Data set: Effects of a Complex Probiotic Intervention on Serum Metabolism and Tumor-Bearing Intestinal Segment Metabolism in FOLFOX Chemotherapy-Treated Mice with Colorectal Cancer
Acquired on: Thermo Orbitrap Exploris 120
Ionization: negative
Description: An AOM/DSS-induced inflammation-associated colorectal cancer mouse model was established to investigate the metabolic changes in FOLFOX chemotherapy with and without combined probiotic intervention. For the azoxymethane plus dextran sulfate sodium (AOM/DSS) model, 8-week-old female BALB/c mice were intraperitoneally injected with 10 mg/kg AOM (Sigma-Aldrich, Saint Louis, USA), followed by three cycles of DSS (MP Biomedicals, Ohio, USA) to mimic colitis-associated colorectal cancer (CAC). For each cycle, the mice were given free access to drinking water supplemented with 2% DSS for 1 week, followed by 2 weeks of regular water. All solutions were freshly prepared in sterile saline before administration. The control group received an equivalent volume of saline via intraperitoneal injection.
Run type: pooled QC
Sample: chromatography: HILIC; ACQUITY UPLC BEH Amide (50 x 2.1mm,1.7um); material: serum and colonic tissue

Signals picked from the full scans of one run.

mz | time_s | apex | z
86.024 | 23 | 1.1e6 | -
223.169 | 23 | 7.7e5 | -
401.289 | 23 | 6.6e5 | -
200.049 | 23 | 5.0e5 | -
124.971 | 24 | 2.0e6 | -
225.006 | 24 | 1.9e6 | -
308.118 | 24 | 1.6e6 | -
177.040 | 24 | 1.6e6 | -
148.040 | 24 | 1.4e6 | -
248.079 | 24 | 1.1e6 | -
798.533 | 24 | 1.1e6 | -
197.154 | 24 | 8.0e5 | -
137.010 | 24 | 4.4e5 | -
124.979 | 24 | 3.8e5 | -
248.972 | 24 | 3.8e5 | -
493.242 | 24 | 1.8e6 | -
525.268 | 24 | 1.2e6 | -
277.180 | 24 | 8.9e5 | -
169.123 | 24 | 7.7e5 | -
198.040 | 24 | 5.4e5 | -
501.247 | 25 | 1.8e6 | -
487.289 | 25 | 1.6e6 | -
469.243 | 25 | 1.6e6 | -
337.236 | 25 | 1.5e6 | 1
429.248 | 25 | 1.4e6 | -
533.273 | 25 | 1.2e6 | -
457.278 | 25 | 8.6e5 | -
262.051 | 25 | 7.5e5 | -
479.263 | 25 | 7.5e5 | -
316.116 | 25 | 5.2e5 | -
324.131 | 25 | 4.9e5 | -
316.635 | 25 | 4.2e5 | -
329.017 | 26 | 1.4e6 | -
449.266 | 26 | 9.0e5 | -
461.274 | 26 | 8.8e5 | -
85.029 | 26 | 8.6e5 | -
427.232 | 26 | 5.7e5 | -
210.982 | 26 | 4.8e5 | -
599.497 | 26 | 4.6e5 | -
83.013 | 26 | 4.5e5 | -
164.035 | 26 | 3.3e5 | -
225.024 | 26 | 2.8e5 | -
112.051 | 26 | 2.7e5 | -
311.221 | 26 | 1.6e6 | -
816.573 | 26 | 1.4e6 | -
243.195 | 26 | 1.3e6 | -
221.081 | 26 | 9.6e5 | -
507.273 | 26 | 8.5e5 | -
821.566 | 26 | 7.1e5 | -
443.173 | 26 | 6.7e5 | -
819.549 | 26 | 5.7e5 | -
792.575 | 26 | 5.3e5 | -
445.188 | 26 | 4.9e5 | -
422.217 | 26 | 4.8e5 | -
529.282 | 26 | 3.7e5 | -
237.149 | 26 | 2.8e5 | -
121.040 | 27 | 2.0e6 | -
267.195 | 27 | 1.6e6 | 1
208.985 | 27 | 1.5e6 | -
302.598 | 27 | 1.4e6 | -
153.019 | 27 | 1.2e6 | -
641.328 | 27 | 1.2e6 | -
313.098 | 27 | 8.8e5 | -
401.104 | 27 | 6.3e5 | -
269.943 | 27 | 6.3e5 | -
211.133 | 27 | 6.2e5 | -
271.959 | 27 | 5.5e5 | -
134.894 | 27 | 5.2e5 | -
217.002 | 27 | 4.8e5 | -
386.238 | 27 | 2.7e5 | -
357.154 | 28 | 1.9e6 | -
94.980 | 28 | 1.9e6 | -
155.001 | 28 | 1.9e6 | -
115.040 | 28 | 1.7e6 | -
129.010 | 28 | 1.5e6 | -
146.965 | 28 | 1.5e6 | -
265.180 | 28 | 7.5e5 | -
155.107 | 28 | 4.3e5 | -
511.304 | 28 | 3.9e5 | -
172.957 | 28 | 3.6e5 | -
272.943 | 28 | 3.4e5 | -
154.947 | 28 | 3.2e5 | -
101.060 | 28 | 3.0e5 | -
313.237 | 28 | 1.7e6 | 1
215.164 | 28 | 1.4e6 | -
106.041 | 28 | 1.4e6 | -
129.092 | 28 | 9.3e5 | -
199.133 | 28 | 8.1e5 | -
83.025 | 28 | 6.1e5 | -
130.087 | 28 | 4.6e5 | -
381.239 | 28 | 4.2e5 | -
380.251 | 28 | 4.0e5 | -
279.613 | 28 | 3.3e5 | -
531.297 | 29 | 6.3e5 | 1
217.970 | 29 | 4.2e5 | -
197.117 | 29 | 4.1e5 | -
244.137 | 29 | 3.8e5 | -
606.980 | 30 | 2.0e6 | 1
416.970 | 30 | 1.9e6 | 1
612.988 | 30 | 1.9e6 | 1
344.985 | 30 | 1.7e6 | -
199.022 | 30 | 1.6e6 | -
257.027 | 30 | 1.5e6 | -
599.281 | 30 | 1.5e6 | -
666.287 | 30 | 1.4e6 | 1
210.985 | 30 | 1.4e6 | -
90.027 | 30 | 1.3e6 | -
625.297 | 30 | 1.3e6 | 1
135.029 | 30 | 1.2e6 | -
541.227 | 30 | 7.2e5 | 1
395.045 | 30 | 6.1e5 | -
946.563 | 30 | 6.1e5 | 1
214.995 | 30 | 5.7e5 | -
597.266 | 30 | 5.6e5 | -
840.955 | 30 | 5.6e5 | -
309.986 | 30 | 5.4e5 | -
330.996 | 30 | 5.1e5 | -
254.990 | 30 | 4.5e5 | -
937.524 | 30 | 3.5e5 | -
198.933 | 30 | 2.8e5 | -
1138.589 | 30 | 2.8e5 | -
699.297 | 30 | 2.7e5 | -
159.102 | 30 | 2.7e5 | -
196.985 | 30 | 2.0e5 | -
913.526 | 30 | 1.7e5 | -
644.936 | 30 | 8.4e5 | -
591.007 | 30 | 8.1e5 | -
273.001 | 30 | 7.7e5 | -
673.282 | 30 | 6.4e5 | -
948.578 | 30 | 5.8e5 | 1
194.990 | 30 | 4.9e5 | -
239.016 | 30 | 4.6e5 | -
381.263 | 30 | 4.4e5 | -
226.959 | 30 | 3.7e5 | -
262.983 | 30 | 3.4e5 | -
271.006 | 30 | 3.4e5 | -
343.991 | 30 | 3.3e5 | -
216.944 | 30 | 3.2e5 | -
412.196 | 30 | 3.0e5 | -
91.028 | 30 | 2.8e5 | -
181.011 | 30 | 2.5e5 | -
286.934 | 30 | 2.3e5 | -
312.253 | 30 | 2.1e5 | -
517.921 | 30 | 1.4e5 | -
79.957 | 31 | 1.9e6 | -
296.007 | 31 | 1.3e6 | -
455.315 | 31 | 6.9e5 | 1
204.033 | 31 | 6.5e5 | -
201.996 | 31 | 6.3e5 | -
168.102 | 31 | 5.2e5 | -
143.991 | 31 | 5.1e5 | -
168.999 | 31 | 3.3e5 | -
159.965 | 31 | 2.8e5 | -
485.973 | 31 | 2.5e5 | -
151.006 | 31 | 2.1e5 | -
413.162 | 31 | 1.8e5 | -
538.082 | 32 | 8.4e5 | -
174.055 | 32 | 7.1e5 | -
185.118 | 32 | 4.1e5 | -
381.030 | 32 | 3.7e5 | -
974.594 | 32 | 2.9e5 | -
147.029 | 32 | 1.9e6 | -
187.133 | 32 | 9.2e5 | -
207.050 | 32 | 8.1e5 | -
497.165 | 32 | 7.9e5 | -
111.947 | 32 | 6.8e5 | -
255.087 | 32 | 4.8e5 | -
971.565 | 32 | 3.7e5 | -
122.969 | 32 | 2.8e5 | -
114.056 | 32 | 2.1e5 | -
316.256 | 32 | 1.6e5 | -
193.022 | 33 | 7.6e5 | -
226.995 | 33 | 7.4e5 | -
496.272 | 33 | 5.8e5 | -
137.986 | 33 | 5.0e5 | -
399.183 | 33 | 4.1e5 | -
475.199 | 33 | 4.0e5 | -
123.975 | 33 | 3.6e5 | -
440.227 | 33 | 3.6e5 | -
228.992 | 33 | 2.5e5 | -
177.990 | 33 | 1.4e5 | -
379.248 | 34 | 1.6e6 | -
416.228 | 34 | 1.4e6 | 1
998.593 | 34 | 1.4e6 | 1
101.024 | 34 | 1.3e6 | -
442.243 | 34 | 1.1e6 | -
241.071 | 34 | 1.0e6 | 2
194.048 | 34 | 9.9e5 | -
302.062 | 34 | 6.5e5 | -
962.536 | 34 | 5.9e5 | -
982.600 | 34 | 5.2e5 | -
942.591 | 34 | 5.1e5 | -
1022.592 | 34 | 5.1e5 | -
132.074 | 34 | 4.5e5 | -
827.554 | 34 | 4.5e5 | -
980.583 | 34 | 4.4e5 | -
996.579 | 34 | 4.4e5 | -
249.076 | 34 | 4.3e5 | -
391.211 | 34 | 4.2e5 | -
156.066 | 34 | 2.4e5 | -
